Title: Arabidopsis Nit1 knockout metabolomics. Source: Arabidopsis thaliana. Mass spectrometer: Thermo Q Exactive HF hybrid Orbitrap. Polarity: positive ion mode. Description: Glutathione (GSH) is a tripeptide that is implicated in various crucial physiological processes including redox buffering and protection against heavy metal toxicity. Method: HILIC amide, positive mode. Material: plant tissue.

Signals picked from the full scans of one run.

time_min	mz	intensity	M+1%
5.46	161.100	1.6e6	-
5.46	316.139	1.4e6	-
5.46	154.086	1.2e6	-
5.46	306.109	1.1e6	-
5.46	163.087	1.1e6	-
5.46	89.777	9.8e5	-
5.46	105.034	9.7e5	-
5.47	379.043	8.3e6	-
5.47	253.128	7.8e6	11
5.47	133.061	1.8e6	-
5.47	120.066	1.7e6	-
5.47	174.055	1.6e6	-
5.47	385.125	1.4e6	33
5.47	460.145	1.3e6	13
5.47	125.071	1.0e6	-
5.48	307.177	6.0e6	19
5.48	89.526	4.8e6	-
5.48	115.050	9.2e5	-
5.49	126.066	1.8e6	-
5.49	261.163	1.1e6	-
5.50	344.117	4.7e6	17
5.50	287.124	4.4e6	-
5.50	130.098	2.9e6	-
5.50	85.029	1.4e6	-
5.50	163.060	9.3e5	-
5.51	113.023	3.0e6	-
5.51	436.077	2.0e6	16
5.51	457.207	1.3e6	21
5.51	96.081	6.1e6	7
5.51	70.065	5.9e6	-
5.51	146.064	5.7e6	5
5.51	453.103	5.0e6	17
5.51	145.050	1.9e6	-
5.51	229.107	1.5e6	-
5.52	647.271	3.6e6	31
5.53	148.079	5.1e6	5
5.53	191.143	3.4e6	16
5.53	310.132	2.1e6	-
5.53	307.123	1.3e6	-
5.53	92.037	1.0e6	-
5.53	340.197	9.9e5	-
5.53	395.131	9.9e5	-
5.53	252.087	9.8e5	-
5.53	352.197	2.6e6	-
5.53	544.276	2.6e6	41
5.53	245.150	1.7e6	-
5.53	407.203	1.4e6	-
5.53	734.340	1.1e6	-
5.53	275.197	1.1e6	-
5.53	116.107	1.0e6	-
5.54	127.123	2.5e6	-
5.54	74.071	1.8e6	-
5.54	114.027	1.4e6	-
5.54	283.238	1.1e6	-
5.55	129.102	2.5e6	-
5.55	159.051	1.6e6	-
5.56	333.130	3.7e6	-
5.56	102.128	3.0e6	-
5.56	87.074	2.5e6	-
5.57	301.158	3.2e6	10
5.57	534.416	1.2e6	-
5.57	84.081	1.0e6	-
5.58	322.169	3.1e6	25
5.58	364.150	1.9e6	-
5.58	235.100	1.2e6	-
5.58	424.218	1.1e6	-
5.58	88.303	2.3e6	-
5.58	87.849	2.2e6	-
5.58	406.171	1.2e6	-
5.58	461.145	9.8e5	-
5.59	87.848	1.6e6	-
5.60	131.095	1.5e6	-
5.61	313.032	4.1e6	19
5.61	320.134	2.5e6	-
5.61	538.133	1.3e6	-
5.61	232.120	1.2e6	-
5.61	338.124	9.8e5	-
5.61	374.076	4.4e6	15
5.61	212.023	2.8e6	-
5.61	396.059	1.3e6	-
5.61	85.028	1.1e6	-
5.61	412.032	9.1e5	-
5.62	145.050	1.9e6	-
5.63	379.043	4.1e6	18
5.63	287.110	4.0e6	12
5.63	303.084	3.2e6	15
5.63	312.129	2.7e6	-
5.63	179.074	2.6e6	9
5.63	229.107	2.5e6	13
5.63	118.086	1.8e6	-
5.63	363.069	1.6e6	-
5.63	491.167	1.4e6	21
5.63	386.145	1.2e6	-
5.63	163.060	9.8e5	-
5.63	161.063	2.1e6	-
5.63	368.192	2.0e6	17
5.63	298.115	1.6e6	-
5.63	310.186	1.1e6	-
5.63	429.174	1.0e6	-
5.63	247.148	9.8e5	-
5.64	219.153	7.8e6	11
5.65	156.113	4.9e6	8
5.65	466.293	4.0e6	27
5.65	452.130	1.7e6	22
5.65	268.104	1.6e6	-
5.66	430.157	1.3e6	26
5.66	134.118	1.1e6	-
5.66	584.234	1.0e6	-
5.66	113.048	3.9e6	6
5.67	611.220	1.4e6	27
5.68	224.091	3.0e6	-
5.68	95.024	1.8e6	-
5.69	113.048	4.4e6	5
5.69	104.107	5.4e6	-
5.69	120.102	1.8e6	-
5.69	614.245	1.4e6	39
5.70	250.129	4.4e6	9
5.70	568.251	4.1e6	31
5.70	191.143	3.8e6	13
5.70	439.197	2.8e6	31
5.70	490.229	2.5e6	25
5.70	208.064	2.0e6	-
5.70	436.223	1.5e6	-
5.70	318.155	1.5e6	-
5.70	502.265	1.2e6	-
5.70	137.096	9.1e5	-
5.71	276.127	7.5e6	15
5.71	474.234	2.6e6	30
5.71	114.037	2.1e6	-
5.71	516.180	2.1e6	31
5.71	237.112	2.0e6	14
5.71	473.202	1.8e6	23
5.71	225.149	1.3e6	15
5.71	127.087	1.2e6	-
5.71	133.101	9.9e5	-
5.72	74.060	4.9e6	4
5.73	163.040	4.3e6	6
5.73	422.061	3.5e6	14
5.73	294.101	2.8e6	10
5.73	130.069	1.8e6	-
5.73	87.026	1.8e6	-
5.73	309.083	1.5e6	9
5.73	147.077	1.5e6	-
5.73	81.022	1.4e6	-
5.73	85.524	1.3e6	-
5.73	504.157	1.3e6	23
5.73	178.036	1.2e6	-
5.73	291.072	9.5e5	-
5.75	616.086	7.0e6	25
5.75	82.065	2.5e6	-
5.75	212.059	1.3e6	-
5.75	422.166	2.6e6	19
5.75	209.154	2.0e6	-
5.76	272.113	2.7e6	13
5.76	275.143	1.1e6	16
5.77	156.113	2.4e6	-
5.77	595.167	1.2e6	30
5.77	302.124	1.1e6	11
5.77	479.119	9.6e5	26
5.78	170.118	1.7e6	11
5.78	463.124	9.6e5	28
5.79	573.488	4.0e6	40
5.79	575.504	3.6e6	39
5.79	343.089	3.3e6	11
5.79	119.016	3.1e6	6
5.79	143.034	2.2e6	-
5.79	235.119	1.8e6	14
5.79	850.545	1.7e6	49
5.79	852.560	1.5e6	44
5.79	492.208	1.1e6	25
5.80	388.161	4.6e6	17
5.80	156.113	3.6e6	-
5.80	332.201	9.3e5	20
5.81	116.107	1.2e6	-
5.82	305.087	4.6e6	-
5.82	631.277	2.6e6	37
5.82	262.119	2.6e6	13
5.82	298.150	1.4e6	13
5.82	490.229	2.6e6	20
5.82	263.179	1.5e6	10
5.82	205.123	1.0e6	15
5.83	409.111	1.8e6	20
5.83	84.045	1.5e6	-
5.83	305.150	1.3e6	18
5.84	228.098	5.9e6	9
5.84	152.074	4.2e6	5
5.84	338.124	1.5e6	20
5.84	500.177	1.3e6	-
5.84	425.085	1.1e6	18
5.84	61.040	1.0e6	-
5.84	180.087	9.7e5	-
5.84	220.137	9.2e5	12
5.85	312.108	7.3e6	16
5.85	104.107	3.9e6	-
5.85	144.066	3.8e6	7
5.85	144.982	1.9e6	-
5.85	538.133	1.1e6	24
5.86	381.202	2.1e6	25
5.86	265.119	2.1e6	16
5.86	471.198	1.4e6	23
